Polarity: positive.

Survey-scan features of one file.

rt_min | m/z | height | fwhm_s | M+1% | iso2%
36.63 | 961.557 | 6.2e4 | 10 | 63 | -
36.66 | 253.086 | 6.7e6 | 13 | 16 | 1
36.66 | 505.164 | 1.3e6 | 10 | 39 | 4
36.66 | 253.081 | 1.2e6 | 15 | 17 | 3
36.66 | 126.543 | 2.0e5 | 11 | - | -
36.66 | 254.085 | 1.6e5 | 15 | 23 | -
36.66 | 726.360 | 1.5e5 | 230 | - | -
36.66 | 294.112 | 8.6e4 | 11 | - | -
36.66 | 126.544 | 7.8e4 | 11 | - | -
36.69 | 253.084 | 1.9e6 | 15 | 10 | 5
36.69 | 253.089 | 2.4e5 | 21 | - | -
36.69 | 126.542 | 2.1e5 | 13 | - | -
36.93 | 518.324 | 1.3e5 | 9 | 19 | -
36.98 | 235.180 | 4.7e5 | 14 | 22 | -
37.01 | 469.353 | 7.3e4 | 68 | - | -
37.17 | 235.180 | 4.5e5 | 27 | - | -
37.17 | 476.277 | 7.6e4 | 8 | 38 | -
37.26 | 236.184 | 1.1e5 | 36 | - | -
37.36 | 377.041 | 1.2e5 | 54 | - | -
37.36 | 236.184 | 9.3e4 | 8 | - | -
37.43 | 253.086 | 6.5e4 | 11 | - | -
37.52 | 518.324 | 2.6e5 | 11 | 18 | -
37.74 | 235.180 | 4.6e5 | 23 | 23 | -
37.74 | 540.612 | 1.2e5 | 595 | - | -
37.87 | 377.041 | 1.2e5 | 35 | - | -
37.97 | 378.035 | 6.1e5 | 98 | 15 | 5
38.13 | 236.184 | 1.1e5 | 29 | - | -
38.13 | 469.353 | 6.6e4 | 23 | - | -
38.20 | 540.946 | 8.5e4 | 281 | - | -
38.23 | 378.035 | 6.0e5 | 27 | - | -
38.23 | 380.032 | 1.8e5 | 117 | 22 | -
38.26 | 236.184 | 9.0e4 | 12 | - | -
38.45 | 235.180 | 4.8e5 | 14 | 26 | -
38.55 | 378.035 | 6.0e5 | 8 | - | -
38.65 | 380.032 | 1.8e5 | 27 | 21 | 17
38.78 | 236.184 | 9.3e4 | 10 | - | -
38.91 | 380.032 | 1.8e5 | 14 | - | -
39.01 | 235.180 | 4.9e5 | 10 | 21 | -
39.04 | 378.035 | 6.3e5 | 22 | 15 | 31
39.17 | 469.353 | 6.3e4 | 74 | - | -
